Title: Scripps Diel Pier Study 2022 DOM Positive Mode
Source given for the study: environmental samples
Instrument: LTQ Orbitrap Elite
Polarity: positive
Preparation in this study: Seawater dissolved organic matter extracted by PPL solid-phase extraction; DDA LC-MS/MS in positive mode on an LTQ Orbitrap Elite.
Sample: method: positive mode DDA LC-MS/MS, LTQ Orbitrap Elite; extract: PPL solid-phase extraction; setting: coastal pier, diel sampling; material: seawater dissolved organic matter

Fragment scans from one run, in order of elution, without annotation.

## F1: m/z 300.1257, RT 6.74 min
-----
300.1252|100.0
107.0850|1.0
205.1220|0.7
-----

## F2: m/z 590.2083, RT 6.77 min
-----
196.1326|100.0
136.1115|21.7
197.1361|13.9
137.1151|2.6
178.1223|2.2
166.1223|1.9
122.0961|1.7
198.1373|1.3
572.3002|1.3
-----

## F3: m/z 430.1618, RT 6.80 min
-----
394.2372|100.0
386.2801|27.4
411.1776|21.8
412.1748|19.3
311.1656|17.5
412.2563|16.4
99.0430|14.4
411.2621|13.8
385.1953|13.4
411.2178|12.9
201.0892|10.7
227.1421|10.5
274.1789|10.3
283.1306|10.1
122.8859|9.3
115.9271|8.9
259.1301|8.7
369.4272|8.6
241.2615|8.5
96.0892|7.9
65.0137|7.4
-----

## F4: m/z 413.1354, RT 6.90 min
-----
109.0275|100.0
407.9980|78.4
303.9430|30.8
113.1225|27.2
258.8600|27.0
283.0738|26.1
123.9150|25.4
110.9784|24.8
325.2342|24.4
59.0211|19.5
-----

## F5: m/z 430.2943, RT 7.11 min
-----
430.2968|100.0
187.8853|44.0
191.1329|43.7
229.0270|42.4
107.9979|41.3
188.0066|40.9
54.9512|37.1
65.0836|34.8
-----

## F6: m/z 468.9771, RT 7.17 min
-----
468.9768|100.0
174.0672|12.1
169.0128|5.7
175.0748|5.0
186.0156|1.9
342.0724|1.1
326.9508|1.0
300.9716|0.9
324.0624|0.6
176.0786|0.6
-----

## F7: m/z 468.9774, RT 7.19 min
-----
468.9769|100.0
174.0672|10.4
169.0128|4.8
175.0749|4.4
186.0156|1.4
342.0725|1.2
326.9508|1.2
300.9717|0.9
-----

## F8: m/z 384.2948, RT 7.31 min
-----
384.2916|100.0
152.0374|26.3
161.0590|18.8
327.8949|18.7
339.9128|18.1
223.8470|17.7
242.7617|17.4
54.0135|16.1
131.0037|15.5
135.9722|15.5
-----

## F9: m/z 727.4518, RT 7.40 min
-----
727.4502|100.0
709.4396|12.7
710.4511|6.6
80.9393|2.1
604.2932|2.0
383.0935|1.9
72.9636|1.9
192.9426|1.9
414.4713|1.8
78.0577|1.8
502.1843|1.8
202.8869|1.8
153.9409|1.8
237.9413|1.8
489.9302|1.7
73.0053|1.7
271.2882|1.7
193.1773|1.7
466.2405|1.7
107.0685|1.7
-----

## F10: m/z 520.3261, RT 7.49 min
-----
475.3669|100.0
520.3215|59.9
476.3702|48.3
52.9294|2.0
502.3189|1.9
229.1823|1.6
214.1582|1.2
-----

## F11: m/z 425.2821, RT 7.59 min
-----
240.2314|100.0
242.2377|25.6
241.2347|20.4
-----

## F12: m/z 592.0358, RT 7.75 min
-----
372.1476|100.0
592.0342|58.1
374.1449|41.0
258.1246|25.1
454.0710|6.9
574.0237|6.8
354.1368|5.9
96.0802|5.4
429.9897|5.2
411.9805|4.2
260.1210|3.8
240.1137|3.2
373.1504|3.2
452.0732|3.2
356.1348|3.0
110.0959|2.9
556.0687|2.8
336.1699|2.3
538.0490|2.2
204.1385|1.9
336.1306|1.8
210.1042|1.7
104.1064|1.7
292.0271|1.7
519.3104|1.6
330.0562|1.6
186.1271|1.5
126.0909|1.4
-----

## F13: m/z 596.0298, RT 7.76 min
-----
374.1449|100.0
596.0295|56.8
376.1424|32.2
375.1481|31.4
372.1477|24.3
373.1509|20.1
260.1214|17.3
258.1248|15.2
578.0209|8.1
96.0802|6.2
356.1344|5.7
259.1281|5.7
456.0687|5.6
184.0724|4.9
104.1063|4.3
577.0241|3.5
377.1455|3.4
110.0958|3.4
242.1105|3.2
431.9886|3.0
261.1250|2.9
204.1384|2.8
454.0741|2.7
415.9758|2.7
98.0957|2.6
304.0717|2.5
455.0717|2.5
433.9849|2.4
-----

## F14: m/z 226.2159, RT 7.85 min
-----
226.2159|100.0
226.0776|28.4
226.1881|2.3
226.1756|1.6
226.1956|1.3
226.1313|1.0
226.2438|0.5
-----

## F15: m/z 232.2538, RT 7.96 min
-----
232.2535|100.0
220.0300|8.0
160.0303|5.3
212.0250|4.8
196.0303|4.2
192.0200|3.5
184.0303|3.4
188.0254|3.4
136.0302|3.1
112.0301|2.3
214.2447|2.3
208.0302|2.1
58.0646|1.9
226.0395|1.6
216.0197|1.6
150.0467|1.4
110.0146|1.4
230.0360|1.4
168.0204|1.3
148.0306|1.2
164.0253|1.1
174.0459|1.1
202.0420|1.1
206.0358|1.1
59.0683|1.1
178.0402|1.0
86.0147|1.0
134.0147|1.0
-----

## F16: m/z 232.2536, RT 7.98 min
-----
232.2534|100.0
220.0302|7.9
212.0249|6.0
160.0303|4.6
184.0300|4.3
196.0302|4.2
188.0250|3.7
192.0197|3.2
136.0301|3.1
216.0191|2.5
208.0302|2.0
112.0304|1.9
214.2438|1.8
110.0141|1.7
150.0456|1.6
226.0395|1.6
202.0398|1.5
134.0139|1.4
58.0647|1.4
230.0335|1.3
86.0144|1.3
148.0294|1.1
198.0452|1.0
59.0679|1.0
172.0293|0.9
174.0452|0.9
206.0351|0.9
224.0254|0.7
-----

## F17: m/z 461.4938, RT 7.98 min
-----
231.2503|100.0
230.2470|56.4
232.2534|52.5
235.1316|2.9
-----

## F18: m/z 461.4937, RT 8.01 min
-----
231.2503|100.0
230.2469|58.7
232.2533|50.6
231.2078|1.6
-----

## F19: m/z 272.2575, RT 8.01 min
-----
272.2574|100.0
104.0700|4.8
-----

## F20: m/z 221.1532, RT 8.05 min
-----
215.0482|100.0
211.0535|82.8
187.0535|42.9
197.0381|41.9
201.0332|37.0
191.0484|29.2
185.0395|18.3
209.0394|17.9
163.0547|15.6
173.0389|13.3
219.0454|12.8
115.0548|10.6
100.8538|9.8
161.0390|9.8
177.0337|9.2
153.0344|9.1
185.0603|7.0
139.0551|6.7
194.9955|6.2
86.8763|5.8
101.1035|5.6
77.0556|5.5
-----

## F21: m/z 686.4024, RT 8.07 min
-----
650.4239|100.0
230.2470|16.0
632.4124|15.7
171.0655|3.6
155.1068|3.1
298.2025|2.4
70.0287|2.2
121.1010|2.0
641.0400|1.7
638.9408|1.7
151.0754|1.5
109.1006|1.5
199.0773|1.5
498.2224|1.5
203.1435|1.5
95.0493|1.4
637.6042|1.4
149.0965|1.4
137.0961|1.4
294.2060|1.4
354.1026|1.4
261.8513|1.3
347.8121|1.3
195.1008|1.3
205.8096|1.2
325.9166|1.2
167.0699|1.2
70.8964|1.1
-----

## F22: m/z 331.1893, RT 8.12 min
-----
331.1912|100.0
313.1798|33.2
285.1841|24.0
271.1682|16.0
285.1499|10.7
267.1735|10.0
295.1690|9.4
313.1444|7.9
271.1320|6.9
201.1267|6.4
229.1215|6.3
177.0905|5.8
257.1159|5.8
175.1105|5.5
211.1111|5.2
225.1625|5.2
149.0960|5.2
253.1575|5.1
243.1380|5.1
173.0948|5.0
133.1009|5.0
185.1319|4.9
171.1162|4.7
161.0955|4.7
243.1731|4.7
157.1006|4.7
215.1065|4.6
213.1261|4.4
-----

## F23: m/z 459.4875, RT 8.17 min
-----
230.2331|100.0
357.2007|55.9
79.0443|55.4
326.3038|54.5
446.1988|52.8
311.2181|42.0
378.3240|41.1
391.1768|41.0
128.9106|40.7
453.4468|40.2
67.9279|33.6
68.0252|31.3
-----

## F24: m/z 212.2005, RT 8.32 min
-----
212.2001|100.0
192.0564|11.8
200.0615|3.4
168.0566|2.9
187.0534|1.6
197.0952|1.3
140.0613|1.1
184.1200|0.8
196.0511|0.7
163.0533|0.6
-----

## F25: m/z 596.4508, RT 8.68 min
-----
596.4563|100.0
578.4392|86.1
560.4300|61.9
312.2153|35.9
156.1010|19.7
542.4173|15.5
294.2046|9.9
558.3773|8.9
284.2207|8.1
104.1066|7.5
518.4184|7.3
266.2113|5.2
295.2260|4.5
500.4118|4.4
536.4343|4.1
198.1486|4.0
324.2544|3.4
408.2765|2.8
132.1017|2.5
111.0800|2.5
240.1573|2.5
104.1334|2.2
249.2213|1.9
267.2330|1.6
219.1758|1.6
175.1475|1.6
241.1950|1.6
450.0784|1.6
-----

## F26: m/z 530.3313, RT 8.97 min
-----
432.3448|100.0
132.0647|12.1
184.0728|6.0
494.1342|5.9
270.2048|4.1
109.0999|4.0
151.1105|3.2
332.0544|2.9
494.3408|2.8
527.9971|2.7
133.0998|2.3
368.0293|2.3
271.2079|2.2
69.0692|2.2
157.1001|2.2
72.0435|2.0
123.0792|1.9
432.3055|1.7
163.0736|1.7
121.0636|1.6
145.0999|1.6
109.0635|1.6
119.0840|1.5
137.0580|1.5
448.4728|1.5
229.1193|1.5
497.8253|1.4
107.0846|1.4
-----

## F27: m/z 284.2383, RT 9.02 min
-----
284.2356|100.0
268.0508|0.8
269.1308|0.8
264.0553|0.8
266.1601|0.5
-----

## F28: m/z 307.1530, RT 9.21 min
-----
307.1491|100.0
265.1565|3.6
261.1633|3.0
279.1738|3.0
279.1364|2.9
251.1415|2.9
289.2162|2.7
271.1682|2.7
289.1555|2.7
265.1217|2.4
247.1475|2.3
237.1267|2.0
165.1264|1.8
191.1412|1.8
209.1314|1.7
247.1103|1.7
157.1006|1.6
121.1003|1.6
145.1004|1.6
251.1066|1.5
250.0836|1.5
163.1102|1.5
147.0786|1.5
109.0638|1.5
149.1311|1.4
95.0849|1.4
183.1163|1.4
275.1057|1.3
-----

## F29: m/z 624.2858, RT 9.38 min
-----
526.3102|100.0
624.2847|43.1
508.2996|18.6
606.2768|12.3
525.3156|6.1
490.2900|6.1
588.2653|5.3
434.2634|4.4
156.1048|3.2
532.2375|2.6
524.3125|2.6
184.0766|2.6
452.2731|1.7
550.2910|1.5
544.3185|1.2
-----

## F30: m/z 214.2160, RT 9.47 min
-----
214.2156|100.0
101.9999|4.0
212.0622|2.3
199.0766|2.1
-----

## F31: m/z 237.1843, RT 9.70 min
-----
237.1849|100.0
209.1312|7.4
195.1157|6.2
219.1377|4.1
-----

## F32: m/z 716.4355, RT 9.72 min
-----
477.1766|100.0
345.1797|99.7
73.0733|98.6
150.0048|98.5
469.9107|98.4
121.0640|96.6
261.7944|91.5
70.8948|87.8
54.0440|79.2
-----

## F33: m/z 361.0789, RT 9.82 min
-----
361.0775|100.0
268.2988|5.7
91.0537|3.1
129.0176|2.0
269.3022|1.2
185.0799|1.1
343.2309|0.6
346.0566|0.5
-----

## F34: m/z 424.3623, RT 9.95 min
-----
408.0061|100.0
206.1772|60.3
119.0855|59.2
340.0175|58.1
360.3406|57.9
352.2024|57.6
84.0615|56.4
333.7626|54.8
96.9077|54.1
77.0997|53.2
124.9829|52.0
67.9304|49.1
-----

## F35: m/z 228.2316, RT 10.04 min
-----
228.2312|100.0
228.0924|43.9
227.9987|19.9
227.0838|7.3
228.1445|1.4
228.2639|1.1
228.2716|0.9
228.1900|0.7
-----

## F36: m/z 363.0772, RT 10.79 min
-----
363.0766|100.0
89.0592|1.1
133.0854|0.6
348.0533|0.5
-----

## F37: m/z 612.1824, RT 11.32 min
-----
357.0667|100.0
239.0943|63.2
355.0688|58.2
91.0569|46.2
356.0695|41.6
299.0608|37.8
301.0584|35.7
167.0549|33.5
241.0913|28.6
375.0769|26.8
300.0614|22.8
240.0951|21.8
420.9918|21.0
285.0083|16.1
114.0729|16.1
373.0791|15.1
358.0671|12.9
374.0798|11.0
287.0119|10.8
303.0193|10.8
305.0193|9.7
288.9857|9.4
417.0334|9.3
286.0088|8.8
221.0833|8.5
268.9774|7.5
149.0443|7.2
346.9731|7.2
-----

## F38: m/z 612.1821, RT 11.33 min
-----
357.0667|100.0
239.0942|60.4
355.0687|54.6
91.0568|44.2
356.0693|41.7
299.0607|38.1
167.0548|34.4
301.0584|33.7
241.0912|30.4
375.0771|24.6
240.0948|22.4
300.0615|22.0
420.9916|20.5
285.0084|17.9
114.0727|15.1
373.0789|14.4
303.0192|12.0
358.0674|11.8
287.0117|11.2
374.0792|10.6
417.0334|10.3
288.9854|9.5
305.0193|9.5
268.9774|8.5
149.0443|8.4
286.0086|8.2
346.9728|8.1
221.0834|8.1
-----

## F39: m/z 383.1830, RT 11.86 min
-----
383.1820|100.0
142.9379|15.2
327.0811|2.1
109.1012|1.7
160.9494|1.5
150.8119|1.0
183.9660|0.9
121.9914|0.9
159.2065|0.8
346.7416|0.7
103.9785|0.6
63.9911|0.6
154.1154|0.6
100.0324|0.6
152.0335|0.6
264.2745|0.6
149.0224|0.5
56.8977|0.5
-----

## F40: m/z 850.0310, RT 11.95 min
-----
506.9680|100.0
508.9681|74.2
529.9834|25.5
505.9684|21.5
507.9698|18.9
531.9842|17.6
528.9855|7.9
488.9566|7.2
490.9543|5.1
530.9908|4.9
850.0333|4.5
504.9641|3.8
487.9621|2.4
549.0198|1.7
489.9596|1.7
350.9513|1.5
417.3025|1.4
524.9745|1.2
353.6955|1.2
342.8661|1.2
249.8936|1.1
100.0553|1.1
509.9736|1.1
719.1521|1.1
515.4899|1.1
158.8452|1.0
579.5966|1.0
84.0134|1.0
-----

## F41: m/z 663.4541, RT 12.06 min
-----
663.4628|100.0
495.2724|1.8
132.8568|1.1
137.9685|1.0
155.9287|1.0
130.1332|0.9
82.0368|0.9
139.1128|0.8
81.0526|0.8
-----

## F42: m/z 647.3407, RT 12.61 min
-----
647.3384|100.0
71.9254|4.1
527.3894|2.6
72.0370|1.4
528.3931|1.0
71.9295|0.9
-----

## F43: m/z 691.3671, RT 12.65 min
-----
691.3652|100.0
571.4162|2.7
76.9287|1.4
572.4205|0.9
-----

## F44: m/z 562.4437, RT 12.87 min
-----
562.4467|100.0
320.2204|10.5
139.9299|4.1
520.7354|3.9
312.8426|3.8
351.8117|3.4
487.2044|3.2
183.1718|3.1
-----

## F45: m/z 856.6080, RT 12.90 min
-----
856.6052|100.0
528.3657|24.0
546.3792|21.6
144.1008|6.3
100.1109|5.2
430.2936|2.9
101.0303|2.7
382.1708|2.7
536.2591|2.6
148.9956|2.6
508.1135|2.6
675.1876|2.6
253.9730|2.5
290.0189|2.5
378.1410|2.5
149.0229|2.5
319.0232|2.4
200.1285|2.4
51.0280|2.3
337.3740|2.3
77.9055|2.2
-----

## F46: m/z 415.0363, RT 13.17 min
-----
344.9750|100.0
91.0567|43.8
119.0849|29.5
415.0309|28.4
114.0725|15.5
367.9915|13.2
357.1460|11.3
362.9850|8.2
326.9626|4.4
158.1171|3.9
285.1042|3.7
57.9505|3.5
81.9505|3.3
80.9421|3.1
-----

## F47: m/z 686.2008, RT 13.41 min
-----
361.0248|100.0
359.0270|86.8
239.0941|51.4
360.0275|51.4
91.0568|42.1
167.0548|37.0
357.0666|29.6
225.0422|22.4
355.0685|22.3
299.0603|21.8
240.0950|16.1
241.0912|15.3
356.0699|13.2
301.0587|13.0
431.0852|12.5
114.0728|12.0
375.0770|9.1
420.9897|8.8
227.0405|8.6
300.0612|8.3
149.0442|7.7
285.0081|7.4
226.0429|7.2
303.0201|6.7
169.0511|5.6
429.0895|5.6
168.0546|5.5
223.0628|5.5
-----

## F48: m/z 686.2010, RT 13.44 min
-----
361.0249|100.0
359.0270|95.4
360.0273|55.8
239.0941|49.7
91.0568|42.2
167.0548|39.8
357.0671|24.5
225.0421|24.1
355.0687|22.9
299.0609|21.6
241.0910|18.2
301.0585|14.3
114.0728|13.9
431.0854|13.6
240.0947|13.3
356.0682|12.8
420.9924|10.2
300.0613|9.2
149.0441|8.9
227.0400|7.9
303.0184|7.5
375.0751|7.5
285.0083|7.5
227.0210|6.9
223.0638|6.7
226.0428|6.5
373.0797|6.4
169.0509|6.2
-----

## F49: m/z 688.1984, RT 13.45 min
-----
361.0256|100.0
363.0237|48.0
362.0261|44.7
91.0570|39.7
360.0286|37.0
239.0948|32.6
167.0550|32.1
241.0916|30.9
359.0306|29.8
357.0676|25.1
240.0956|19.0
301.0584|18.8
227.0385|16.4
225.0429|15.6
114.0730|14.6
358.0697|14.0
169.0520|13.7
359.0679|12.9
356.0697|11.5
299.0614|11.2
355.0697|10.5
431.0869|10.0
226.0430|9.8
420.9916|8.1
93.0539|8.1
168.0555|8.1
433.0868|7.9
300.0613|7.7
-----

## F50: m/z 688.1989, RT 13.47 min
-----
361.0253|100.0
362.0262|42.9
363.0233|41.2
360.0279|37.5
91.0569|36.6
239.0944|34.3
241.0915|28.9
357.0667|28.9
359.0276|28.3
167.0550|28.3
301.0582|19.5
240.0952|17.3
114.0728|16.5
225.0426|15.4
227.0399|13.2
169.0517|13.0
359.0662|12.5
358.0677|12.3
356.0697|9.8
431.0864|9.4
226.0424|9.4
300.0612|8.8
299.0607|8.4
375.0785|7.9
168.0551|7.9
93.0540|7.6
355.0685|7.4
420.9919|6.9
-----

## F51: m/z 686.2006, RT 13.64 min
-----
361.0247|100.0
359.0271|90.7
239.0946|54.5
360.0281|44.8
91.0568|35.3
357.0674|34.1
167.0547|34.1
225.0421|31.3
355.0706|25.1
241.0921|19.7
299.0620|17.6
431.0878|14.1
301.0598|13.5
240.0962|11.4
114.0733|11.4
543.3035|10.7
149.0455|10.7
300.0626|10.4
227.0224|9.4
356.0686|9.4
303.0203|9.0
373.0812|8.6
420.9940|6.7
169.0524|6.7
92.0563|6.4
375.0833|6.1
51.0621|6.1
243.8494|6.1
-----
